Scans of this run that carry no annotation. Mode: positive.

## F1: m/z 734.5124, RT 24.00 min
```
78.9760,21
81.0560,25
83.0410,23
86.0420,40
107.0670,26
117.1080,24
121.0340,27
146.9080,20
184.0280,999
185.0450,281
186.1100,118
252.2671,28
265.1660,20
350.1780,108
385.2580,394
554.6770,31
610.4840,67
```

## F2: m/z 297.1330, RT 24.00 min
```
55.0561,344
56.9991,429
68.9860,221
72.9451,236
74.9980,87
80.9930,211
83.0930,185
85.0650,122
91.0850,232
92.9291,83
95.0380,135
97.1310,237
109.0181,72
111.1370,97
121.1351,88
123.1130,66
125.0140,47
133.0540,179
135.0191,46
137.0681,57
139.0730,51
181.0450,72
224.9600,427
226.0320,151
227.0350,999
229.0081,161
279.0941,116
283.0400,179
```

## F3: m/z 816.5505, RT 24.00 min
```
86.0300,98
146.9751,91
184.0701,999
327.2930,24
611.4620,45
633.5380,452
757.5161,170
```

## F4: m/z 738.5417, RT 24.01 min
```
70.9580,33
86.0600,96
89.1220,21
146.8560,100
184.0510,999
185.0340,33
313.3880,30
314.3111,33
533.4840,126
555.4590,176
597.5081,59
679.4780,402
679.8541,42
```

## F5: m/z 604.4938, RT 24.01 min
```
67.0330,208
81.0480,199
82.0110,88
83.1021,169
85.0270,89
93.0670,156
95.0140,211
97.0080,112
111.1050,86
121.0920,128
135.1310,197
147.0381,87
161.0061,144
175.2051,189
185.0940,79
201.1741,103
203.0700,95
219.0940,127
231.2200,106
259.2620,145
303.1260,82
311.3110,999
333.0700,112
333.3970,215
386.7751,94
427.2341,558
569.4880,246
587.5470,80
```

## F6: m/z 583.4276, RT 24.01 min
```
415.2940,40
471.3441,339
527.4551,999
```

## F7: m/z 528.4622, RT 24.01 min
```
56.9500,57
66.9960,39
70.9851,58
74.0651,32
81.1071,43
83.0280,52
85.1021,129
86.0550,107
97.0140,48
104.0421,762
125.0761,31
133.1220,50
155.1380,39
163.1690,29
184.0921,999
229.1360,531
229.9320,28
257.2510,303
283.2801,47
311.3300,352
339.2680,499
387.3430,32
416.1480,32
457.3680,46
469.2160,43
472.3230,174
493.4731,832
510.4160,181
```

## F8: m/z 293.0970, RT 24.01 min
```
57.0580,112
58.9571,87
67.0280,38
69.0461,39
83.1071,55
85.0370,76
101.0401,822
106.9340,46
109.1240,86
120.9931,63
123.0640,999
124.9650,38
135.1620,61
145.1260,52
149.0110,321
181.1440,41
191.2080,51
192.9691,38
195.1451,43
197.0390,112
209.0620,44
219.2381,51
233.1940,49
236.8980,45
247.2770,43
251.0841,36
265.0420,34
275.3071,73
```

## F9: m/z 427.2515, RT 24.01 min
```
71.0191,126
81.0490,29
97.0380,26
121.0810,111
139.1351,278
149.0231,28
157.0571,23
167.1400,21
185.1181,199
203.1160,999
427.2501,35
```

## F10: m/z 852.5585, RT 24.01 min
```
71.0730,29
86.0640,189
96.9960,87
137.1191,38
146.9761,62
159.9860,29
184.0750,999
202.0961,34
265.1750,35
268.0301,30
283.0240,707
354.9530,65
490.6700,31
501.3130,30
546.4081,31
570.5540,168
570.8831,63
575.6141,612
576.0381,60
584.4330,47
592.7950,83
647.4810,41
667.3830,38
668.7000,43
669.5311,522
670.1270,55
767.6250,58
816.6090,32
```

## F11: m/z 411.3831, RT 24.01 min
```
54.9400,154
57.0280,404
66.9690,937
68.9780,266
71.0041,390
73.9610,194
80.9950,334
83.0891,829
85.0550,590
95.0151,533
97.0710,720
109.0461,308
113.0281,999
121.0920,75
123.1180,101
130.8730,157
137.1321,99
145.0201,75
159.0091,116
173.2141,100
175.0511,194
201.0070,129
215.1540,80
229.0970,167
326.9980,258
355.7370,113
369.3770,157
383.4520,130
```

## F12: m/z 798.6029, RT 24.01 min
```
71.0860,31
146.9460,219
184.0011,988
185.0871,152
377.3040,75
378.2020,40
467.2730,67
468.3070,69
594.6000,57
598.6071,32
615.5490,151
616.5640,999
739.5080,42
740.5660,565
```

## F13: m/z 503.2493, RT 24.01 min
```
86.0210,79
90.9780,47
121.1060,95
148.8871,111
167.0031,143
239.2740,36
254.8850,234
255.2960,45
264.2890,35
269.0380,102
270.9850,49
281.1060,43
299.0781,426
300.2130,39
337.0930,661
339.0030,93
339.3311,38
345.0660,161
353.1230,110
358.9790,78
414.8490,59
415.2451,64
419.1371,999
421.1220,546
437.0830,43
447.2771,73
468.3220,49
485.4180,96
```

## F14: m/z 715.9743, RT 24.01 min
```
184.1340,999
356.6570,172
382.8070,58
384.7151,487
398.6980,58
399.7990,109
400.9310,63
425.6691,56
426.7361,535
440.7070,92
441.9571,101
467.8790,94
468.8560,446
483.8260,210
510.9600,507
514.8480,287
521.8530,81
526.8020,66
537.1600,43
537.8820,49
542.8730,197
563.8021,47
564.1410,75
564.8950,52
578.8961,280
579.3020,110
591.9440,163
605.9570,290
```

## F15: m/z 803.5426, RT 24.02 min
```
147.0170,93
184.0251,999
184.9491,158
284.0780,64
502.6720,20
598.6581,59
619.5701,58
620.5441,647
743.3910,25
744.5090,298
```

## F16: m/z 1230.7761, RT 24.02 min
```
85.9530,54
126.0830,163
203.9980,65
205.0740,63
254.1380,115
256.0491,147
266.1300,56
285.2680,136
302.3280,52
303.1270,74
502.3070,104
504.4950,53
505.2580,64
505.7220,46
522.0470,53
522.5320,574
523.4620,999
523.9210,57
540.5550,212
541.4750,297
550.2220,53
645.3950,125
666.5450,80
671.7560,63
685.5530,92
770.4580,148
922.1890,97
965.4000,43
```

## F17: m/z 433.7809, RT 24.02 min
```
58.0311,23
62.0130,37
81.0250,31
97.0790,32
98.9861,999
102.0680,167
123.0770,226
140.0131,25
174.8961,25
184.1761,67
201.8070,31
202.1290,293
209.1310,20
210.9741,255
212.8880,112
216.1521,22
243.2921,57
285.1590,40
314.7610,28
321.0650,40
323.0070,31
334.7070,326
335.0720,23
355.8600,57
380.0730,25
```

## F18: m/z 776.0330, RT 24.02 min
```
142.0900,21
146.9830,84
184.1151,999
185.0910,164
186.1331,33
428.8070,38
470.9700,35
485.8401,25
512.9300,62
516.9540,27
544.8080,22
573.3840,34
573.8491,23
581.0071,27
595.5330,262
717.9670,33
719.5450,96
```

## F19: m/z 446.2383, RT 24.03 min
```
56.9751,102
71.0630,87
73.0100,319
74.0170,75
91.0950,225
92.0650,74
95.0981,60
99.0520,888
123.1430,58
139.1130,138
149.0200,149
149.9071,72
167.0391,124
167.8440,54
185.1121,61
186.1301,61
203.1700,218
204.1270,291
205.1370,155
223.0700,54
224.9261,68
325.9600,55
334.7040,76
341.9830,139
357.0610,58
358.9510,190
360.0060,999
428.2800,110
```

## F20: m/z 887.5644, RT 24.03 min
```
80.9920,31
83.0970,31
85.0170,26
86.0280,22
93.0330,45
95.0860,49
107.0551,25
109.0370,40
119.0990,29
124.8790,24
131.1490,23
133.1180,21
160.9011,23
175.2131,22
184.0130,252
185.0110,57
186.0300,51
203.1431,46
297.2770,23
313.3460,95
389.1180,23
441.2350,98
441.7280,43
627.6061,999
628.3150,44
646.5350,25
646.8470,30
770.6180,26
```

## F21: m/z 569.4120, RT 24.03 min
```
67.0100,107
71.9990,35
81.0260,243
83.0950,188
85.0720,192
86.0901,41
93.0711,47
95.1100,363
109.1040,194
110.0280,45
111.1180,190
123.0660,127
135.1291,141
149.0730,58
151.0520,36
157.1030,33
171.0510,34
183.9530,229
185.0170,37
225.2350,273
253.2570,96
271.2990,268
368.3310,112
369.2621,217
401.2740,49
405.1291,49
457.3910,976
513.3701,999
```

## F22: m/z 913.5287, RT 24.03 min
```
78.9911,40
80.9930,33
91.0820,29
95.1180,22
107.0851,29
143.1161,33
146.9960,136
184.0031,88
198.8081,30
341.3770,59
343.2700,33
429.3491,22
623.6650,137
629.6570,21
645.5070,999
646.2860,22
652.5410,28
653.5460,174
769.5881,463
828.5820,533
829.2930,24
```

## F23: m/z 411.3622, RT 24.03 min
```
57.0010,930
58.9500,45
61.9130,83
67.0121,170
70.0281,40
71.0880,95
81.0260,54
83.0640,74
85.0521,148
86.0600,67
87.0030,110
94.9350,62
97.0550,65
100.0441,88
111.0890,34
113.0911,66
114.0061,37
120.9991,33
171.0430,100
227.1210,999
283.2060,827
306.3510,45
312.1470,34
328.2461,42
339.2550,106
356.3820,44
356.7460,116
359.2190,33
```

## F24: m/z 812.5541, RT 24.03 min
```
86.0400,77
125.0220,27
146.9340,72
184.0981,999
185.0430,119
186.0160,33
630.5330,151
754.5330,126
```

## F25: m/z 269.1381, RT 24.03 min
```
54.9771,472
55.9220,124
56.9621,535
69.0950,56
69.9720,91
71.0810,334
84.0000,65
85.0200,166
87.9930,170
95.0871,141
97.0580,107
99.0200,999
100.0620,493
103.0201,64
109.0740,53
134.9660,67
146.1020,57
149.1480,60
158.0750,263
168.1151,70
169.1921,55
175.0640,55
189.0241,52
199.8210,62
209.9660,72
214.2531,68
227.9580,72
252.2781,86
```

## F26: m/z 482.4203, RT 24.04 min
```
56.9050,333
68.9490,220
71.9831,136
81.0250,436
83.0530,210
84.9991,225
89.1050,143
95.1030,244
97.1150,209
100.0140,151
104.0690,275
109.0381,392
111.0920,288
123.0671,999
124.0950,402
143.0571,145
163.0400,158
183.9510,294
185.0510,162
216.1721,131
267.2610,534
268.3320,867
285.2020,202
334.7601,134
371.3810,175
371.9290,362
399.8380,242
427.4090,347
```

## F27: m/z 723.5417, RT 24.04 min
```
86.0540,110
146.9621,87
184.0981,290
185.0261,60
381.2470,25
500.6550,77
540.5101,999
664.0980,26
664.4960,631
```

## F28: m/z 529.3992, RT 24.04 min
```
86.1151,48
104.1291,764
184.0441,999
229.1450,28
258.1060,32
340.3220,37
494.4571,58
511.4580,186
```

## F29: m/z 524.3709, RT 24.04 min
```
86.0600,83
104.1141,704
184.0930,999
185.0070,23
341.1910,32
368.3310,25
506.4771,175
```

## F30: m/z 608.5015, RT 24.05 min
```
69.0050,97
74.0110,85
85.9731,156
95.0460,126
109.0540,84
125.0400,116
148.9051,105
184.0780,999
221.2241,114
222.0761,99
224.9880,224
226.0980,89
227.0121,113
238.9961,89
239.8370,87
298.9211,87
382.1651,90
384.1300,139
397.2510,134
439.2670,181
440.2301,324
495.1601,223
496.2860,793
513.8700,76
552.1570,264
552.4590,263
573.6830,163
590.6360,155
```

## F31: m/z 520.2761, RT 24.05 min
```
102.1410,39
104.1100,591
184.0381,999
257.9550,23
264.2300,56
337.1281,48
383.3761,25
419.1480,57
421.0710,37
502.4110,190
503.3351,121
```

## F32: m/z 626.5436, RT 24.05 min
```
72.9840,278
83.0291,196
95.0721,234
149.0550,360
163.0881,189
166.9621,230
221.0380,507
223.0630,322
225.1250,721
226.1020,198
227.0580,542
239.0560,999
240.0520,261
240.8110,226
241.2410,219
247.2780,276
264.2640,528
265.2910,800
266.2231,794
283.1810,297
284.2650,341
295.0660,311
296.1550,243
299.0450,285
300.9850,354
355.0220,200
371.0870,252
530.5620,296
```

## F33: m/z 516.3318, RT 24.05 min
```
56.9710,142
70.9571,64
74.0230,124
81.0531,102
85.0931,242
88.9891,76
95.0681,90
100.0740,71
104.0450,119
109.0320,131
119.0620,583
127.1620,217
132.8230,83
135.0831,131
217.1660,73
233.1861,63
285.1000,67
327.2210,756
348.0621,79
355.2680,999
403.4431,77
404.1801,185
415.3450,139
456.9880,129
457.3890,100
460.3060,478
481.4580,215
499.3650,216
```

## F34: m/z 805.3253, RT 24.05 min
```
81.0100,29
86.1031,122
95.0790,37
109.0940,29
146.9160,250
184.0961,218
266.3040,41
267.2870,23
313.2150,24
599.5710,24
600.5790,147
621.5710,126
622.5350,999
745.5031,29
746.5380,415
```

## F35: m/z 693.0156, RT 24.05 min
```
184.1331,634
185.1500,248
264.3081,173
355.9810,101
382.7531,310
383.3011,130
383.9211,138
424.7850,251
425.1630,162
425.7861,92
438.0961,85
438.7890,101
439.7650,108
440.8121,177
466.5260,104
466.8940,484
467.9790,98
481.8910,123
495.8891,129
508.7410,321
509.0670,316
509.7061,123
523.8320,530
524.9280,88
550.9980,999
582.8571,184
597.1030,101
633.0110,339
```

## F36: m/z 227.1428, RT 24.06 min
```
54.9901,999
56.9691,256
69.0970,61
71.0530,25
72.9641,209
81.0421,27
83.0681,481
95.0670,36
100.1070,44
106.9861,22
109.0410,27
121.0110,46
123.0591,26
135.0750,22
171.0760,39
209.1320,53
```

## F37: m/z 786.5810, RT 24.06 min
```
86.0910,95
147.0080,65
184.0190,999
185.0870,200
186.0591,179
187.0510,39
198.9440,45
279.2640,25
603.5320,98
727.4780,207
```

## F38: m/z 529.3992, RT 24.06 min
```
86.0530,67
102.1190,22
104.1090,845
127.1311,27
184.1131,999
185.0380,316
229.0821,21
231.1691,21
340.3900,25
347.2810,32
369.2240,96
495.4120,67
512.3961,269
512.8810,29
```

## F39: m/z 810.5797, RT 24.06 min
```
86.1190,48
184.0421,999
185.0120,267
186.0410,126
```

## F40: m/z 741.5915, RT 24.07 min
```
86.0970,44
184.1001,999
185.0630,142
558.5211,22
569.5980,54
600.5330,218
```

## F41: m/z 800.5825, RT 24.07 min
```
86.0770,117
146.9980,164
184.0701,999
381.3101,82
467.3060,27
468.3290,40
469.2371,54
595.5670,66
615.4711,43
616.5541,117
617.5480,538
618.1470,21
740.6090,20
741.5220,336
```

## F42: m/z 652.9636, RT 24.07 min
```
285.3461,62
386.4741,229
401.7061,118
402.2090,88
426.9880,89
428.8590,311
443.9100,129
470.8101,397
471.3170,100
485.0230,90
485.6860,156
499.8911,72
512.8990,564
514.1410,67
527.4920,77
527.9490,463
528.3970,110
528.9280,104
530.7550,66
541.3150,114
554.9810,999
559.8511,138
582.2520,196
586.9720,217
588.1900,118
595.0381,78
599.2540,66
638.1950,109
```

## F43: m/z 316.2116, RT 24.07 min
```
54.9851,242
56.9930,343
58.0100,102
69.0310,113
71.0340,199
72.9721,106
81.0630,333
83.0810,174
99.0861,147
102.0600,480
109.1190,136
110.9711,105
121.0640,229
123.0640,371
138.8890,196
140.0980,354
149.8600,190
158.9651,204
176.0880,356
183.0480,117
202.9141,148
203.2190,160
204.2080,155
216.1490,999
227.0640,268
253.2560,102
260.0091,250
299.2470,140
```

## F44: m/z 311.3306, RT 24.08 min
```
54.9740,132
56.9900,268
58.9350,28
69.0460,263
70.9840,131
72.9650,203
81.0480,38
83.0950,205
85.0820,101
91.0990,204
93.0460,34
95.1100,48
109.0551,58
111.1101,83
121.0911,61
122.9901,42
125.0320,26
135.1190,53
137.1510,25
139.0770,25
221.1091,787
224.9720,410
227.0340,60
237.8251,24
239.1241,999
251.0270,27
265.1711,30
293.2271,27
```

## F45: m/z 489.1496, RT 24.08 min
```
69.0340,95
91.0810,89
104.9361,999
119.1090,190
123.0340,782
125.0990,90
128.1560,99
149.0361,164
151.1230,107
164.8440,138
187.0071,126
218.7971,115
223.1450,119
233.0490,102
251.3161,100
321.1750,251
328.1120,144
341.3410,123
377.1140,531
393.0790,91
400.8070,137
401.2170,359
411.2201,658
415.2891,99
418.9730,456
429.3951,87
433.2520,402
471.2751,320
```

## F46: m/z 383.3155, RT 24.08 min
```
56.9530,999
67.0060,660
69.0931,220
70.9930,833
81.0050,440
83.0450,466
85.0460,921
95.0990,808
98.9590,103
109.0481,485
111.0890,420
113.1180,212
121.0660,171
123.0760,323
137.1130,210
144.9490,124
148.9640,207
159.1100,153
173.0500,299
187.1141,115
196.9920,311
213.0240,417
253.1471,136
257.1171,129
323.1590,114
327.1470,848
347.1631,134
356.0670,117
```

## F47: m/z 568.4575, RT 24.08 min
```
123.0461,152
183.9841,128
311.3151,97
328.3670,28
368.3720,999
394.4441,41
```

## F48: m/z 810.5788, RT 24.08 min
```
86.0751,46
184.1300,999
185.0771,317
186.1250,224
```

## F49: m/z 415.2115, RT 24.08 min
```
57.0240,24
70.9520,20
85.0540,46
90.9460,24
97.0120,24
111.0640,46
119.1571,999
120.0920,665
123.1511,35
129.1150,39
135.0330,38
146.9310,20
150.0201,55
151.0181,251
151.9841,89
164.0291,24
166.0040,21
177.0720,58
178.1020,38
191.0790,112
205.0520,33
206.0251,23
216.1030,40
346.0291,58
360.1380,30
398.3360,27
```

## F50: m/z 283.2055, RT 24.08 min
```
54.9090,120
56.9450,46
69.0611,28
88.0920,374
97.0841,21
142.0410,999
```

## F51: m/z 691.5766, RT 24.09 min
```
86.0710,42
184.0370,999
185.0240,329
186.1221,136
551.9440,20
569.5230,56
```

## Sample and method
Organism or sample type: Homo sapiens
MS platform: Orbitrap Eclipse
Study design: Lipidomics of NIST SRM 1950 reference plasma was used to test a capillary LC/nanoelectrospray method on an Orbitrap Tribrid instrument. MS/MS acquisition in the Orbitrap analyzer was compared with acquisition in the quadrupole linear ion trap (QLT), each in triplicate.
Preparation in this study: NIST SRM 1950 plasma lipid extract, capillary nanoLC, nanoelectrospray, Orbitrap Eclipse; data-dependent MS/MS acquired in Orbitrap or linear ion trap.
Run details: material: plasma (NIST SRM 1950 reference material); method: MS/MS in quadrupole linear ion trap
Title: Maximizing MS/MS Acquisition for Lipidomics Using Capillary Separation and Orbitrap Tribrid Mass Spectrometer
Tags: lipidomics, nanoLC, tribrid instrument
